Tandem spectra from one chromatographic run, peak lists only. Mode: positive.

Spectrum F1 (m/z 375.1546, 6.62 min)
(62.091,363)
(95.056,504)
(120.079,565)
(121.038,444)
(123.112,424)
(133.062,585)
(135.114,454)
(141.069,424)
(142.076,999)
(143.076,444)
(144.082,414)
(157.098,444)
(158.882,353)
(158.997,131)
(159.062,414)
(159.985,555)
(172.110,111)
(174.032,535)
(179.950,373)
(202.853,414)
(214.922,464)
(247.010,303)
(247.241,363)
(264.900,404)
(280.218,414)
(290.129,303)
(303.201,323)
(311.302,383)
(312.314,151)
(319.193,414)
(321.166,373)
(329.159,212)
(329.260,444)
(370.363,343)
(372.327,404)
(372.715,101)

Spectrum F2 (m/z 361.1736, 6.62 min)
(97.911,252)
(133.062,999)
(136.167,92)
(164.866,252)
(189.128,630)
(197.128,311)
(198.143,269)
(241.040,252)
(246.137,327)
(288.173,201)
(291.141,210)
(300.103,378)
(317.166,311)
(336.169,67)
(339.238,269)
(358.346,118)

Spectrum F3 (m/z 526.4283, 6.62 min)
(90.973,890)
(121.100,872)
(133.088,618)
(134.086,436)
(157.133,763)
(177.001,799)
(193.190,618)
(198.054,654)
(282.210,527)
(285.702,363)
(286.065,581)
(286.102,200)
(288.092,690)
(296.144,236)
(297.828,599)
(307.308,145)
(318.976,618)
(319.150,454)
(346.161,999)
(352.867,690)
(356.255,872)
(373.276,272)
(383.731,381)
(428.272,581)
(438.240,309)
(457.352,690)
(464.339,291)
(471.836,854)
(472.301,618)
(509.454,872)
(524.378,490)

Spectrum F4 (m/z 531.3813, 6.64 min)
(76.916,79)
(135.086,84)
(155.044,41)
(158.975,68)
(171.111,86)
(179.006,79)
(181.092,77)
(190.071,100)
(208.899,48)
(220.053,102)
(233.857,48)
(254.895,91)
(263.870,88)
(287.211,102)
(293.165,111)
(304.286,59)
(309.195,68)
(310.217,113)
(320.150,43)
(327.839,68)
(334.219,100)
(339.751,57)
(349.171,79)
(350.228,86)
(361.931,75)
(415.813,63)
(429.294,63)
(430.123,109)
(464.823,95)
(476.252,50)
(481.981,36)
(486.347,88)
(493.338,54)
(515.496,61)
(529.326,95)
(531.380,999)

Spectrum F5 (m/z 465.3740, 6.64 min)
(102.088,999)
(133.081,340)
(133.097,485)
(133.914,126)
(133.990,320)
(161.062,611)
(207.030,388)
(223.923,456)
(248.240,398)
(248.975,407)
(264.877,330)
(266.980,301)
(283.251,252)
(292.198,194)
(342.302,49)
(353.214,524)
(356.078,291)
(357.217,301)
(359.783,310)
(368.346,912)
(419.299,262)
(424.282,495)
(428.395,301)
(448.259,495)
(462.796,281)
(463.297,340)

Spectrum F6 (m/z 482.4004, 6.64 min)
(131.084,736)
(132.953,789)
(133.083,614)
(133.116,526)
(161.123,596)
(188.915,894)
(207.030,771)
(223.807,298)
(231.816,771)
(233.945,526)
(255.954,841)
(261.062,999)
(266.087,543)
(283.851,666)
(284.267,561)
(293.114,736)
(301.062,350)
(305.148,859)
(310.028,438)
(321.216,806)
(325.315,736)
(342.188,789)
(353.952,438)
(370.854,508)
(378.435,298)
(382.372,771)
(398.408,280)
(413.393,736)
(416.914,386)
(421.143,719)
(427.839,526)
(469.413,824)
(479.349,456)

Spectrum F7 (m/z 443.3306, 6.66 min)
(109.101,32)
(111.108,26)
(121.098,39)
(130.070,27)
(136.922,27)
(156.893,35)
(157.090,25)
(159.110,26)
(165.055,30)
(173.064,26)
(173.135,29)
(178.822,24)
(184.885,26)
(189.846,25)
(198.124,26)
(199.083,25)
(246.147,34)
(267.068,26)
(269.030,25)
(269.745,28)
(280.134,28)
(291.898,25)
(293.888,27)
(307.021,23)
(308.142,31)
(327.161,23)
(345.336,25)
(348.833,25)
(358.211,30)
(360.346,25)
(383.973,23)
(387.315,27)
(401.230,25)
(414.219,29)
(428.445,27)
(443.333,999)

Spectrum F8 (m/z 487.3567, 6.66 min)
(46.961,59)
(121.095,86)
(123.115,59)
(150.029,112)
(168.055,74)
(194.932,105)
(215.089,76)
(233.103,55)
(235.250,63)
(241.071,63)
(254.130,84)
(259.893,84)
(277.131,101)
(281.866,72)
(283.060,70)
(294.304,74)
(301.138,55)
(305.169,70)
(306.906,97)
(307.126,63)
(311.073,49)
(314.160,48)
(356.326,76)
(368.278,72)
(382.134,76)
(395.331,76)
(397.261,84)
(400.218,55)
(402.112,48)
(402.855,89)
(405.696,59)
(424.269,82)
(453.517,93)
(483.209,55)
(485.350,48)
(487.354,999)

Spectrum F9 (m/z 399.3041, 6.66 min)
(71.991,116)
(91.996,82)
(97.050,95)
(118.066,100)
(123.115,122)
(132.098,100)
(135.119,84)
(146.879,88)
(162.137,86)
(170.001,97)
(174.873,68)
(212.133,97)
(218.085,88)
(230.074,63)
(240.092,72)
(242.144,75)
(251.977,97)
(260.940,111)
(270.112,91)
(284.972,66)
(285.732,97)
(301.142,93)
(312.300,102)
(314.209,84)
(327.183,68)
(340.353,54)
(357.220,84)
(357.244,86)
(358.151,75)
(364.150,54)
(381.361,72)
(383.240,77)
(384.336,109)
(396.940,52)
(397.408,70)
(399.308,999)

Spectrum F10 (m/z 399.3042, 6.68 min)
(97.989,49)
(108.074,51)
(113.017,40)
(142.971,58)
(146.937,33)
(159.806,51)
(160.986,70)
(163.891,57)
(173.137,62)
(175.013,44)
(176.934,55)
(217.120,90)
(218.262,53)
(222.861,47)
(224.138,38)
(238.857,65)
(242.146,111)
(252.957,45)
(253.828,37)
(276.015,32)
(286.116,51)
(286.173,38)
(298.698,53)
(302.245,54)
(305.920,47)
(307.196,58)
(315.364,55)
(340.368,47)
(343.124,53)
(351.880,44)
(358.150,41)
(376.336,42)
(383.147,36)
(384.395,61)
(385.319,53)
(399.305,999)

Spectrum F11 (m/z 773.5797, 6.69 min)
(106.039,396)
(133.081,415)
(175.094,455)
(196.885,455)
(199.150,346)
(201.158,346)
(203.143,455)
(219.178,999)
(220.165,425)
(273.903,297)
(291.168,376)
(296.230,425)
(301.141,346)
(304.186,386)
(307.028,326)
(313.183,326)
(331.275,623)
(359.296,326)
(391.092,386)
(397.067,445)
(403.446,376)
(414.888,356)
(447.076,415)
(449.465,455)
(453.394,396)
(467.277,396)
(488.852,376)
(503.322,386)
(509.319,376)
(518.737,307)
(554.315,317)
(591.426,336)
(619.319,336)
(635.923,307)
(771.467,307)
(773.582,870)

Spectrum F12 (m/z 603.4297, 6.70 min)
(158.097,683)
(163.109,754)
(175.073,263)
(185.045,894)
(212.145,701)
(233.969,929)
(252.154,333)
(265.049,561)
(269.147,789)
(275.107,596)
(310.207,543)
(311.245,596)
(313.201,999)
(314.207,473)
(326.873,719)
(333.950,736)
(343.179,508)
(382.851,491)
(387.127,981)
(393.375,386)
(435.224,245)
(441.454,543)
(481.810,561)
(493.263,508)
(495.790,736)
(509.854,596)
(526.403,350)
(545.270,631)
(548.859,298)
(555.459,648)
(562.484,491)
(563.580,683)
(585.998,596)
(590.898,421)
(597.969,298)
(601.571,368)

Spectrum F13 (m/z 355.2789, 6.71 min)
(111.058,174)
(113.078,143)
(120.081,205)
(123.077,124)
(132.096,143)
(133.106,151)
(142.059,205)
(150.132,166)
(156.171,174)
(161.090,170)
(169.156,166)
(172.112,186)
(189.142,108)
(196.112,143)
(197.083,197)
(204.996,155)
(206.961,85)
(211.059,135)
(214.013,178)
(227.127,166)
(238.107,166)
(250.059,128)
(264.139,124)
(273.133,116)
(278.056,166)
(308.215,166)
(324.162,155)
(330.174,166)
(336.782,182)
(353.192,155)
(353.278,77)
(355.278,999)

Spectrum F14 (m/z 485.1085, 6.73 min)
(128.953,158)
(199.868,378)
(225.122,609)
(253.838,426)
(267.908,463)
(270.279,366)
(273.005,353)
(309.090,475)
(310.309,597)
(358.313,512)
(371.257,366)
(382.314,280)
(382.730,329)
(384.161,329)
(392.843,134)
(399.144,329)
(402.659,426)
(412.274,378)
(426.335,463)
(429.732,353)
(448.386,146)
(467.316,999)
(469.500,402)
(470.350,231)
(479.197,463)
(482.313,573)
(483.363,816)
(483.424,390)

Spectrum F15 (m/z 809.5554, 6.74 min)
(129.988,114)
(155.062,84)
(162.013,93)
(232.219,67)
(250.170,67)
(252.872,70)
(284.204,81)
(301.142,60)
(346.176,74)
(376.862,65)
(393.320,58)
(438.257,63)
(443.238,116)
(447.809,91)
(451.756,79)
(464.965,98)
(487.753,135)
(499.405,70)
(509.266,67)
(529.404,81)
(532.702,60)
(559.073,56)
(559.661,79)
(572.657,86)
(574.301,67)
(575.147,63)
(580.145,67)
(588.714,81)
(626.653,63)
(639.423,63)
(643.602,53)
(738.513,116)
(748.461,74)
(807.470,137)
(807.595,65)
(809.559,999)

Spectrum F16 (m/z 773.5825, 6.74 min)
(121.100,330)
(132.994,330)
(158.967,321)
(161.105,544)
(184.853,312)
(196.014,330)
(219.170,616)
(220.174,428)
(222.835,303)
(251.090,312)
(255.045,357)
(265.967,357)
(302.145,535)
(305.204,410)
(309.185,330)
(335.218,446)
(360.331,392)
(397.956,375)
(400.238,428)
(439.374,384)
(441.304,330)
(445.243,357)
(483.407,464)
(497.277,384)
(529.088,348)
(551.260,312)
(603.292,366)
(613.326,339)
(635.162,357)
(675.274,535)
(694.054,410)
(717.259,321)
(766.533,392)
(771.463,392)
(771.533,321)
(773.575,999)

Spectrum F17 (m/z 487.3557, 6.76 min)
(45.939,203)
(111.043,148)
(145.109,178)
(164.082,158)
(167.818,183)
(174.986,193)
(183.050,173)
(184.883,163)
(202.054,242)
(219.876,262)
(220.955,242)
(233.063,163)
(242.123,218)
(243.096,119)
(276.277,203)
(289.168,287)
(305.194,262)
(321.191,228)
(331.906,143)
(345.203,168)
(348.276,124)
(350.847,139)
(351.287,143)
(351.813,183)
(353.297,232)
(360.109,64)
(368.268,139)
(429.324,203)
(450.374,183)
(455.860,188)
(457.162,148)
(483.333,49)
(485.374,74)
(487.359,999)

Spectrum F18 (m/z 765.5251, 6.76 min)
(101.067,55)
(107.965,68)
(116.106,53)
(173.017,62)
(201.156,55)
(235.907,43)
(242.920,68)
(298.117,69)
(310.148,53)
(324.966,36)
(357.154,42)
(369.219,64)
(386.177,39)
(389.811,35)
(419.136,49)
(425.739,49)
(426.220,49)
(427.725,72)
(438.820,58)
(449.293,64)
(482.261,46)
(485.431,70)
(492.252,45)
(499.757,66)
(516.745,61)
(592.066,47)
(614.312,39)
(616.653,43)
(625.413,46)
(625.930,41)
(632.666,39)
(661.187,38)
(695.408,55)
(728.772,49)
(763.022,39)
(765.532,999)

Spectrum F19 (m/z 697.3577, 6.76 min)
(116.062,520)
(131.080,329)
(139.880,281)
(164.920,221)
(184.896,305)
(185.007,287)
(207.125,239)
(220.934,281)
(222.909,197)
(235.116,221)
(302.183,239)
(307.874,221)
(323.084,311)
(331.152,227)
(364.880,233)
(367.993,401)
(368.405,221)
(373.196,221)
(379.149,221)
(381.867,221)
(383.182,203)
(398.087,263)
(453.160,431)
(454.374,233)
(509.228,263)
(512.152,293)
(543.251,233)
(564.106,203)
(568.108,263)
(568.218,197)
(569.204,209)
(655.498,209)
(659.489,305)
(682.353,335)
(693.472,209)
(697.361,999)

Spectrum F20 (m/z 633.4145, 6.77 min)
(123.113,253)
(129.105,281)
(139.139,281)
(161.082,218)
(179.097,169)
(218.127,324)
(226.951,310)
(235.122,183)
(240.929,218)
(265.205,253)
(277.910,211)
(287.154,274)
(296.861,253)
(303.166,232)
(336.801,380)
(338.850,246)
(363.862,183)
(375.210,345)
(377.229,267)
(391.113,295)
(405.997,190)
(432.845,443)
(458.793,295)
(482.410,253)
(515.764,197)
(533.222,204)
(537.888,267)
(540.397,169)
(544.189,176)
(573.381,232)
(591.456,239)
(592.463,218)
(595.466,183)
(618.963,162)
(630.285,232)
(633.412,999)

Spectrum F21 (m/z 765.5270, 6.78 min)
(133.088,53)
(187.068,90)
(204.942,57)
(230.188,104)
(237.009,97)
(260.207,57)
(308.946,90)
(324.040,51)
(334.893,69)
(370.831,55)
(374.311,91)
(425.131,64)
(433.163,69)
(459.842,62)
(474.186,55)
(493.387,51)
(536.715,73)
(542.638,53)
(545.005,57)
(548.342,80)
(560.956,79)
(569.336,73)
(579.382,51)
(582.025,57)
(615.521,47)
(626.727,69)
(669.699,73)
(680.777,49)
(685.439,47)
(688.428,53)
(701.435,58)
(735.454,51)
(756.859,49)
(757.385,58)
(761.576,82)
(765.535,999)

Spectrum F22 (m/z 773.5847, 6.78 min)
(153.931,187)
(158.962,155)
(163.122,143)
(191.121,159)
(195.769,183)
(203.127,199)
(219.173,999)
(233.163,203)
(241.145,203)
(251.831,175)
(273.067,143)
(293.127,147)
(296.792,187)
(301.152,143)
(303.187,139)
(305.179,147)
(329.213,179)
(355.271,195)
(358.742,143)
(373.126,151)
(377.124,159)
(385.168,131)
(408.181,139)
(419.233,151)
(462.757,183)
(464.798,147)
(484.251,155)
(489.363,167)
(530.691,155)
(563.051,163)
(574.351,151)
(663.404,163)
(688.569,235)
(737.139,159)
(771.575,187)
(773.594,478)

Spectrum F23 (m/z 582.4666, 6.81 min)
(73.948,45)
(95.081,60)
(102.090,134)
(109.896,38)
(115.037,88)
(123.117,121)
(124.121,49)
(128.107,51)
(133.033,46)
(133.049,41)
(158.202,42)
(171.116,39)
(184.163,40)
(205.013,49)
(262.246,46)
(267.253,54)
(272.225,40)
(274.156,39)
(310.863,39)
(311.217,87)
(311.292,497)
(312.296,189)
(321.126,49)
(325.170,42)
(328.319,52)
(336.928,46)
(345.165,43)
(368.349,999)
(369.352,261)
(370.359,56)
(375.251,50)
(395.369,79)
(430.730,44)
(518.338,63)
(580.402,43)
(582.466,80)

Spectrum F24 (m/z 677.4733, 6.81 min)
(104.968,52)
(176.088,33)
(185.118,38)
(221.778,29)
(234.067,31)
(250.125,32)
(279.099,37)
(309.068,43)
(310.305,30)
(321.137,35)
(326.298,32)
(347.158,31)
(381.129,48)
(419.111,31)
(447.113,41)
(479.240,36)
(481.251,44)
(483.253,36)
(493.108,36)
(507.801,38)
(510.878,35)
(540.641,31)
(569.255,32)
(577.883,42)
(590.260,37)
(617.067,50)
(621.207,38)
(621.817,36)
(625.326,30)
(627.693,53)
(639.376,31)
(643.898,57)
(644.116,42)
(669.368,39)
(673.510,32)
(677.479,999)

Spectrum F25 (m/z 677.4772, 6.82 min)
(113.051,23)
(133.978,22)
(171.061,26)
(188.185,21)
(194.121,35)
(209.106,24)
(241.061,25)
(273.176,24)
(339.898,20)
(354.038,24)
(357.153,20)
(392.278,28)
(395.268,21)
(396.833,31)
(411.203,26)
(413.082,24)
(429.339,24)
(437.049,24)
(439.197,20)
(455.192,22)
(456.134,27)
(460.811,23)
(463.160,20)
(481.267,50)
(502.813,23)
(538.302,24)
(551.782,24)
(563.344,23)
(566.689,31)
(576.406,21)
(581.861,22)
(620.811,21)
(644.353,26)
(644.803,21)
(671.425,31)
(677.477,999)

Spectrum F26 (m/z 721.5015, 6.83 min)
(162.906,377)
(259.177,389)
(274.180,400)
(301.218,544)
(304.800,455)
(311.294,322)
(355.898,355)
(368.355,311)
(386.176,866)
(404.810,444)
(429.743,344)
(467.328,322)
(473.099,344)
(480.029,333)
(525.276,366)
(533.129,355)
(541.076,344)
(541.859,333)
(549.083,355)
(555.252,333)
(580.475,422)
(582.481,466)
(596.821,355)
(608.381,389)
(610.341,344)
(622.409,311)
(627.080,400)
(631.994,389)
(633.466,422)
(649.406,566)
(681.452,466)
(685.297,477)
(698.870,366)
(703.297,366)
(719.403,311)
(721.512,999)

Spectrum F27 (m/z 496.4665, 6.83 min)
(102.092,203)
(125.124,169)
(131.951,188)
(157.990,294)
(168.897,183)
(171.077,183)
(189.014,222)
(189.153,193)
(190.928,164)
(202.975,174)
(218.865,169)
(220.857,183)
(225.131,208)
(227.238,174)
(230.028,183)
(236.861,251)
(243.164,188)
(261.297,169)
(262.808,164)
(262.905,179)
(300.924,154)
(318.947,183)
(330.134,154)
(339.324,748)
(340.319,328)
(340.353,169)
(341.250,174)
(356.341,203)
(368.351,164)
(385.281,169)
(396.151,169)
(396.381,999)
(397.380,174)
(398.388,154)
(477.355,188)
(496.461,208)

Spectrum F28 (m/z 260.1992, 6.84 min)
(106.902,365)
(140.141,462)
(142.059,311)
(143.071,333)
(147.108,451)
(156.089,311)
(158.095,279)
(159.113,516)
(166.061,279)
(168.175,999)
(168.946,247)
(169.024,150)
(174.121,419)
(176.086,322)
(183.189,333)
(184.112,354)
(185.110,408)
(188.142,408)
(189.107,140)
(189.898,129)
(200.138,365)
(204.136,322)
(208.045,258)
(210.120,344)
(215.129,311)
(228.136,387)
(229.805,516)
(244.165,763)
(244.205,473)
(245.183,601)
(246.175,430)
(252.173,279)

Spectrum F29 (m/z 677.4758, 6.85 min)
(101.059,75)
(116.061,56)
(174.089,78)
(175.136,102)
(226.948,91)
(239.852,104)
(256.892,55)
(287.930,89)
(328.131,100)
(341.231,64)
(365.142,60)
(367.160,98)
(375.240,76)
(381.757,64)
(404.266,55)
(418.052,87)
(421.265,58)
(424.979,58)
(436.733,78)
(437.270,60)
(448.200,84)
(456.157,71)
(457.259,60)
(479.097,82)
(482.785,65)
(483.258,56)
(496.265,60)
(545.368,98)
(552.068,65)
(556.567,62)
(587.435,62)
(593.471,78)
(605.395,93)
(674.917,64)
(675.403,89)
(677.474,999)

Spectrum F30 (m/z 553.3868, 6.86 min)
(105.070,452)
(110.057,368)
(115.964,631)
(119.084,484)
(136.083,526)
(147.996,515)
(172.933,442)
(184.885,347)
(189.964,379)
(197.973,421)
(203.829,379)
(229.920,400)
(237.895,337)
(239.168,368)
(241.102,536)
(257.150,358)
(286.176,558)
(307.999,337)
(313.183,473)
(318.660,315)
(320.856,442)
(365.214,315)
(395.478,431)
(415.342,400)
(415.939,484)
(423.147,400)
(433.171,389)
(433.959,400)
(511.248,358)
(539.860,599)
(550.339,999)
(550.400,389)
(550.643,579)
(551.319,326)
(551.600,442)
(553.381,410)

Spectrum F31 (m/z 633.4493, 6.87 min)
(77.967,17)
(111.007,20)
(154.940,18)
(156.891,24)
(158.962,22)
(165.075,23)
(184.883,18)
(195.110,20)
(203.165,25)
(227.199,20)
(237.941,22)
(267.208,23)
(297.210,19)
(300.793,23)
(317.056,21)
(320.866,18)
(364.818,22)
(392.669,21)
(412.281,19)
(437.241,50)
(438.240,18)
(472.177,22)
(485.132,19)
(493.519,18)
(508.749,18)
(512.130,29)
(524.971,17)
(538.912,18)
(564.942,19)
(592.375,22)
(603.941,27)
(618.492,29)
(630.374,19)
(630.464,21)
(631.448,19)
(633.451,999)

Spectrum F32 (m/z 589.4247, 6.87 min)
(133.086,28)
(175.147,23)
(184.885,28)
(193.077,23)
(236.167,25)
(271.153,30)
(286.887,27)
(309.205,22)
(341.798,19)
(342.840,30)
(360.883,20)
(368.806,28)
(383.825,26)
(392.424,22)
(393.209,23)
(393.687,23)
(394.252,25)
(397.813,21)
(419.054,22)
(424.921,32)
(427.004,23)
(431.123,24)
(439.294,27)
(443.275,23)
(444.953,26)
(467.285,24)
(509.288,27)
(523.075,26)
(523.872,20)
(535.098,21)
(545.711,21)
(547.364,21)
(547.396,25)
(565.851,20)
(587.442,27)
(589.424,999)

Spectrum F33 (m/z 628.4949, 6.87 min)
(129.983,999)
(154.012,788)
(175.097,877)
(176.977,824)
(182.009,649)
(186.092,753)
(205.107,912)
(252.884,614)
(283.221,631)
(284.811,649)
(319.997,614)
(327.201,508)
(335.217,718)
(341.228,508)
(344.271,614)
(345.125,701)
(348.245,543)
(349.190,631)
(372.292,526)
(381.046,736)
(382.823,701)
(390.034,579)
(419.270,807)
(426.445,736)
(445.003,579)
(488.302,771)
(489.297,894)
(517.455,596)
(530.324,579)
(549.452,683)
(555.379,579)
(558.376,579)
(587.410,736)
(590.468,807)
(626.248,561)
(626.896,683)

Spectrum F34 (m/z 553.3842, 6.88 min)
(95.010,894)
(115.964,719)
(130.072,561)
(133.974,701)
(173.095,894)
(205.190,666)
(246.116,824)
(247.770,648)
(256.085,701)
(264.223,946)
(264.265,824)
(265.827,579)
(283.127,701)
(301.142,683)
(311.116,648)
(312.898,789)
(313.173,946)
(339.931,543)
(340.063,561)
(344.194,648)
(383.190,736)
(385.891,648)
(387.762,596)
(403.146,561)
(413.288,614)
(422.790,736)
(425.467,806)
(495.932,614)
(511.450,683)
(513.307,614)
(523.954,561)
(524.314,999)
(538.261,579)
(551.347,719)
(551.423,614)
(553.386,631)

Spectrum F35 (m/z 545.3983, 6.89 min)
(70.929,34)
(118.974,45)
(151.998,40)
(158.902,39)
(171.098,41)
(181.073,40)
(185.969,33)
(191.094,48)
(228.136,44)
(238.903,34)
(241.160,52)
(265.120,45)
(294.134,61)
(308.093,34)
(318.855,57)
(349.173,53)
(365.259,49)
(389.060,51)
(423.388,37)
(424.167,35)
(433.764,46)
(433.954,49)
(442.517,34)
(460.696,34)
(461.273,63)
(467.393,39)
(488.844,35)
(505.348,37)
(506.354,41)
(507.358,34)
(522.274,53)
(526.002,50)
(531.563,48)
(543.306,49)
(543.492,41)
(545.398,999)

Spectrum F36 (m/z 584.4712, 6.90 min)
(92.857,248)
(102.088,509)
(109.097,267)
(123.113,267)
(135.005,286)
(143.054,261)
(177.106,235)
(216.120,242)
(230.856,293)
(238.921,216)
(240.144,255)
(269.056,229)
(311.295,458)
(314.290,229)
(319.161,223)
(320.150,216)
(323.879,274)
(335.976,255)
(343.102,280)
(368.348,999)
(369.353,305)
(369.418,274)
(371.229,261)
(382.820,299)
(406.294,223)
(415.135,223)
(427.239,216)
(429.422,223)
(431.259,299)
(449.271,223)
(469.331,235)
(479.005,216)
(481.959,242)
(516.685,286)
(529.367,235)
(541.382,229)

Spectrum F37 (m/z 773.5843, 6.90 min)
(131.157,238)
(132.987,154)
(179.027,201)
(194.954,215)
(204.148,247)
(217.160,159)
(219.173,999)
(220.178,210)
(226.950,163)
(236.158,149)
(250.129,154)
(263.056,159)
(284.176,163)
(309.118,191)
(311.259,173)
(321.912,168)
(339.124,219)
(378.900,201)
(392.965,191)
(393.036,205)
(411.805,187)
(413.276,191)
(437.182,154)
(468.788,215)
(493.321,168)
(503.666,177)
(511.355,159)
(523.408,168)
(574.081,168)
(607.405,173)
(630.354,177)
(666.458,201)
(686.455,177)
(770.511,196)
(770.743,154)
(773.586,406)

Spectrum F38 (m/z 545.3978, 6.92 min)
(70.067,20)
(111.112,18)
(125.166,22)
(133.083,18)
(158.095,16)
(173.082,18)
(184.050,20)
(217.155,17)
(257.198,17)
(261.149,19)
(279.875,17)
(282.170,18)
(310.902,17)
(319.182,22)
(324.801,17)
(329.329,17)
(338.252,22)
(344.682,19)
(348.212,17)
(349.185,37)
(380.304,16)
(388.872,23)
(454.145,22)
(454.662,17)
(464.982,17)
(469.707,17)
(482.147,17)
(495.148,19)
(503.823,22)
(513.753,17)
(525.199,17)
(542.462,17)
(543.432,17)
(543.469,18)
(543.622,18)
(545.401,999)

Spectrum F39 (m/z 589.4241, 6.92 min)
(170.126,75)
(191.044,86)
(223.117,73)
(223.188,84)
(224.063,90)
(228.170,69)
(250.177,97)
(251.156,75)
(258.806,129)
(263.829,67)
(274.882,95)
(284.794,71)
(294.038,73)
(297.142,133)
(297.990,80)
(310.263,84)
(320.960,97)
(324.783,67)
(329.289,84)
(336.144,75)
(357.861,75)
(374.766,84)
(391.203,95)
(393.209,88)
(395.308,80)
(427.749,71)
(428.379,95)
(443.653,64)
(443.694,67)
(453.882,77)
(531.302,67)
(549.387,73)
(587.424,67)
(587.512,135)
(587.565,67)
(589.425,999)

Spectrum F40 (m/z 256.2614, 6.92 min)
(99.928,389)
(100.071,354)
(111.081,433)
(119.955,345)
(121.093,539)
(129.064,274)
(130.124,398)
(135.116,336)
(144.137,283)
(156.079,362)
(159.098,469)
(169.081,221)
(171.102,354)
(172.101,177)
(173.103,371)
(181.084,310)
(182.095,212)
(184.111,407)
(185.118,292)
(186.086,274)
(192.908,230)
(198.127,292)
(199.123,159)
(209.866,230)
(217.847,292)
(226.103,469)
(229.169,310)
(233.894,389)
(235.736,336)
(256.263,999)

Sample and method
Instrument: maXis
Preparation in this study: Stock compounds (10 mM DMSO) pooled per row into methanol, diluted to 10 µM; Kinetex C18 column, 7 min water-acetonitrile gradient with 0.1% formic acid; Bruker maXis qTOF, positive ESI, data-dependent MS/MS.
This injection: dose: 10 µM; extract: methanol; run type: standard
Data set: NIH Pharmacologically Active Library
Repository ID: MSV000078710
